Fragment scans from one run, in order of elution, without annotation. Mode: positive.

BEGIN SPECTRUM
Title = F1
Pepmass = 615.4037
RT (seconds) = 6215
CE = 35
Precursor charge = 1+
Ion m/z	height [%]
207.2216	6
221.1610	19
233.2549	6
247.0382	6
286.2001	26
287.2787	7
297.2259	6
312.3032	6
377.4152	9
389.2534	8
441.4503	6
523.3989	100
579.4531	10
597.5065	49
END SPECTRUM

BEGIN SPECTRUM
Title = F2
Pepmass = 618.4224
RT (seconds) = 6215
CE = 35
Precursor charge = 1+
Ion m/z	height [%]
221.1410	14
222.0184	11
233.2043	9
286.1607	39
287.3082	22
288.2903	10
333.3917	9
391.4492	9
524.5326	15
525.4531	52
538.4414	9
559.5954	13
599.4664	100
600.5798	28
END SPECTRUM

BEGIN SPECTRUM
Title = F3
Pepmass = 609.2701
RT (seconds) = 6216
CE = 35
Ion m/z	height [%]
515.3255	5
531.3395	30
548.4864	5
549.3633	4
559.3613	10
563.5269	4
577.3585	10
591.3625	100
592.3785	3
END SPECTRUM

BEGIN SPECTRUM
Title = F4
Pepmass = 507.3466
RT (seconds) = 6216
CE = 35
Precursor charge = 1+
Ion m/z	height [%]
207.0402	22
209.1569	24
221.0416	41
223.1240	19
237.2226	15
263.3235	16
281.2054	60
282.2070	49
299.2721	39
415.3003	45
416.4329	41
471.5572	14
489.4208	65
490.4239	100
END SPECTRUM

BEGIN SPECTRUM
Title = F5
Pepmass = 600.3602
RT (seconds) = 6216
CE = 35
Ion m/z	height [%]
209.2265	6
221.0738	16
233.2059	5
281.2294	7
364.3326	5
377.3341	5
391.4272	7
441.4119	9
493.4174	4
507.3978	100
508.4554	28
563.5264	6
581.4658	45
582.5811	16
END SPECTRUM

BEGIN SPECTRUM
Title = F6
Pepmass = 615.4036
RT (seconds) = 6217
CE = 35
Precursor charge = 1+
Ion m/z	height [%]
203.1683	5
221.1735	18
233.1982	7
247.2130	6
285.2724	7
286.1818	26
287.3224	5
312.2745	9
377.3102	8
389.3889	7
441.3761	7
523.4701	100
579.5723	7
597.5439	52
END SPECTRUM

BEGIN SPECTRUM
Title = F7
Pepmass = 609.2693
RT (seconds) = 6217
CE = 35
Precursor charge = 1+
Ion m/z	height [%]
515.3843	5
531.3714	28
548.3994	3
549.4244	4
559.3621	11
563.4200	5
577.3551	6
591.3566	100
592.3089	2
END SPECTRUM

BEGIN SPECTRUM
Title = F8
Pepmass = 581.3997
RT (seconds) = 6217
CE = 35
Ion m/z	height [%]
179.1723	9
220.9965	10
259.0878	10
285.2816	11
347.3054	10
359.2579	20
373.3107	16
383.2771	11
417.3438	12
441.2585	13
523.4152	27
525.5269	16
538.6491	8
563.5380	100
END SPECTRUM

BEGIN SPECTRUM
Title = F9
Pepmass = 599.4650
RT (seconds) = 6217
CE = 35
Ion m/z	height [%]
209.0396	5
221.1685	11
223.1185	3
233.0440	4
299.2397	4
359.4174	4
364.1637	5
377.3835	6
391.3051	6
401.4680	4
441.4828	5
507.4445	100
563.4560	7
581.5508	26
END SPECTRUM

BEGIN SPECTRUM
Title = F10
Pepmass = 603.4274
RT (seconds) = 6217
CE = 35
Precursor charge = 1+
Ion m/z	height [%]
221.0587	5
223.1220	7
361.4037	6
375.3076	5
379.4084	7
508.4821	6
509.4282	24
510.4246	49
511.5733	17
546.5601	5
566.5004	9
582.4802	5
584.4855	100
585.5465	15
END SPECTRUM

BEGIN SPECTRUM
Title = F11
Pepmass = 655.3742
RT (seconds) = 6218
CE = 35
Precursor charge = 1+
Ion m/z	height [%]
457.3868	2
491.2498	6
505.4481	3
539.3339	4
549.4406	24
563.3665	22
597.3882	100
636.5244	4
637.4315	7
END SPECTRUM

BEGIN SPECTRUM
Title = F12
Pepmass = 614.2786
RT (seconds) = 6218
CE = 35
Ion m/z	height [%]
277.1992	26
286.2877	19
397.0988	20
405.3751	19
443.5400	19
521.4619	54
522.4658	21
553.4802	28
567.7325	21
577.1934	22
585.4576	21
595.3838	100
596.5655	64
597.4409	34
END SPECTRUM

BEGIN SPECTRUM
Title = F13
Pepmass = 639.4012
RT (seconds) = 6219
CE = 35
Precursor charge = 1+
Ion m/z	height [%]
441.3888	3
475.4255	8
489.4209	4
533.4360	10
547.5182	23
581.4253	100
621.5327	6
END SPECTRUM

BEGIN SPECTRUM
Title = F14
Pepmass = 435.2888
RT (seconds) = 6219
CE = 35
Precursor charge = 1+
Ion m/z	height [%]
167.0904	20
195.0703	26
209.2680	17
233.1370	21
286.7722	20
293.2933	19
299.6725	26
331.2830	19
355.2300	21
377.3938	56
378.3975	37
393.4131	34
417.4017	100
418.4667	52
END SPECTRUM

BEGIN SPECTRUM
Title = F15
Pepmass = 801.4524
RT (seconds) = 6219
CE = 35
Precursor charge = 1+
Ion m/z	height [%]
432.4814	12
470.4560	100
471.7760	11
507.3787	32
522.2936	9
523.3110	38
544.9703	11
551.4959	17
655.0847	13
684.8840	11
741.3638	18
743.4186	13
782.7343	41
783.6700	54
END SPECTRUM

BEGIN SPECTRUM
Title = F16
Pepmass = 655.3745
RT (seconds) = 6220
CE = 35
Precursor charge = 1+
Ion m/z	height [%]
457.3871	4
491.4949	3
505.4572	4
539.5549	7
549.4368	24
563.4550	26
597.3997	100
636.7363	3
637.5306	8
END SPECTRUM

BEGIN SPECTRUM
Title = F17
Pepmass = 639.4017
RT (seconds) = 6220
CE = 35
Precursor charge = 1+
Ion m/z	height [%]
383.3338	2
441.3789	3
475.3486	4
489.3568	6
533.4047	12
547.4229	19
581.4455	100
621.4634	5
END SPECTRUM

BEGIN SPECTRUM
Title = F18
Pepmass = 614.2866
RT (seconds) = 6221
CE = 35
Ion m/z	height [%]
329.3109	17
379.3604	11
406.2833	12
433.0300	15
441.4340	20
479.2947	16
521.2047	27
522.4527	17
555.3790	17
567.7048	21
593.3707	11
595.5162	100
596.3669	43
597.3469	13
END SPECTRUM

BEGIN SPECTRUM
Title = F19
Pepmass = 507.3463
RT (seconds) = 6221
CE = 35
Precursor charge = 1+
Ion m/z	height [%]
207.1916	21
209.0506	15
221.0277	26
223.1377	19
274.3267	15
281.2039	48
282.2368	31
299.3743	33
352.2441	16
398.4122	14
415.3317	17
416.4287	18
489.4184	57
490.4755	100
END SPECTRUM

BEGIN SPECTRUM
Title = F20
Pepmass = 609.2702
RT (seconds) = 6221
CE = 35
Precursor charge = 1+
Ion m/z	height [%]
515.4678	3
516.3676	2
531.3777	24
532.3932	12
549.3840	3
559.3408	10
560.3646	4
563.4437	5
577.3312	9
578.3357	4
591.3578	100
592.4889	39
END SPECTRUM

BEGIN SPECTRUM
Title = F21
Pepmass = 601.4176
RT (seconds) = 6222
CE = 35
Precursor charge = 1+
Ion m/z	height [%]
207.1534	4
221.1411	14
222.0895	7
300.2841	4
365.3178	4
378.2845	6
392.4077	4
442.4044	5
507.4280	19
508.4189	100
509.4861	15
564.5837	9
582.4711	55
583.5809	10
END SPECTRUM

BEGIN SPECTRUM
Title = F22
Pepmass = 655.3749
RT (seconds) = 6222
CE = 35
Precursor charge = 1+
Ion m/z	height [%]
457.1979	6
491.4613	4
492.4229	2
505.3581	4
539.4104	4
549.4272	46
550.4254	12
563.3758	40
564.4046	11
597.4203	100
598.5561	42
637.4726	4
638.3914	5
END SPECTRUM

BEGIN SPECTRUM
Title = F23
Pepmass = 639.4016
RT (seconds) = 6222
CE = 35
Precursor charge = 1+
Ion m/z	height [%]
441.4489	4
475.4131	5
476.3386	3
489.3955	7
533.3983	14
534.4042	3
547.4343	20
548.5198	6
581.5031	100
582.5090	35
621.6436	4
END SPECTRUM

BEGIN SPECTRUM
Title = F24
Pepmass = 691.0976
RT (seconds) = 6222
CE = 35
Ion m/z	height [%]
330.9729	28
368.4033	26
433.3419	23
435.4730	37
524.3242	29
573.0991	23
578.5150	35
630.5200	32
631.5089	28
632.6873	50
633.7013	27
644.7006	54
672.6612	100
673.6099	28
END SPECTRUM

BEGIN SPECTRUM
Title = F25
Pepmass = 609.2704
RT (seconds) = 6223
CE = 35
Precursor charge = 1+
Ion m/z	height [%]
515.3716	5
531.4626	27
532.4743	9
549.3328	4
550.3509	2
559.3348	11
560.4168	4
563.4487	4
564.4615	2
577.3613	7
578.4451	3
591.3766	100
592.3694	43
END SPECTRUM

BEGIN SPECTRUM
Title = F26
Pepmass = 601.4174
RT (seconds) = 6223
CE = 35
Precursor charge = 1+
Ion m/z	height [%]
221.0849	13
222.1259	9
365.4044	6
378.3680	7
391.1966	6
392.3157	7
442.3112	8
494.3526	7
507.4860	28
508.4439	100
509.4520	23
564.5097	10
582.4927	69
583.4903	17
END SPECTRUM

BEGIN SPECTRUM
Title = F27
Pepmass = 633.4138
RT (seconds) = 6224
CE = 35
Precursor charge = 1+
Ion m/z	height [%]
221.1802	18
249.0747	13
266.2375	11
286.1220	12
313.1287	20
437.2982	17
540.4375	21
550.2293	12
561.5427	13
574.6624	14
575.7762	13
599.3184	43
614.5228	48
615.5283	100
END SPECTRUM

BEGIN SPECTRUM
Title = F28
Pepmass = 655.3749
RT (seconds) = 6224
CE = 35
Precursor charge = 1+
Ion m/z	height [%]
457.3458	5
491.3979	7
505.2863	5
539.5877	8
549.3951	30
550.3691	8
563.3588	37
564.4982	9
597.4374	100
598.4556	36
637.4238	7
638.5226	4
END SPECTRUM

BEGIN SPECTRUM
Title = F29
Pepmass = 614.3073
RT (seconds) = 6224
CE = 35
Ion m/z	height [%]
221.2216	28
273.2595	17
351.3964	15
387.2544	32
415.4281	18
441.2669	17
521.2881	25
522.3658	29
555.5007	27
567.7076	27
578.5019	16
595.5504	100
596.5410	83
597.4983	16
END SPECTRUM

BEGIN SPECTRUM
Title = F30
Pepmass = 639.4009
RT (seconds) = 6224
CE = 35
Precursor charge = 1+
Ion m/z	height [%]
441.4121	4
475.4002	4
489.3771	6
533.4284	14
534.5600	3
547.4467	22
548.4728	5
581.5220	100
582.5621	37
621.5114	5
END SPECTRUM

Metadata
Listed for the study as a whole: Petroselinum crispum, blank sample
Mass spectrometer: LTQ-FT (Thermo Fisher Scientific)
Run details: organism: Petroselinum crispum; cultivar: Paramount; treatment: cultivation shelf grown
Data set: LC-MS analysis of parsley
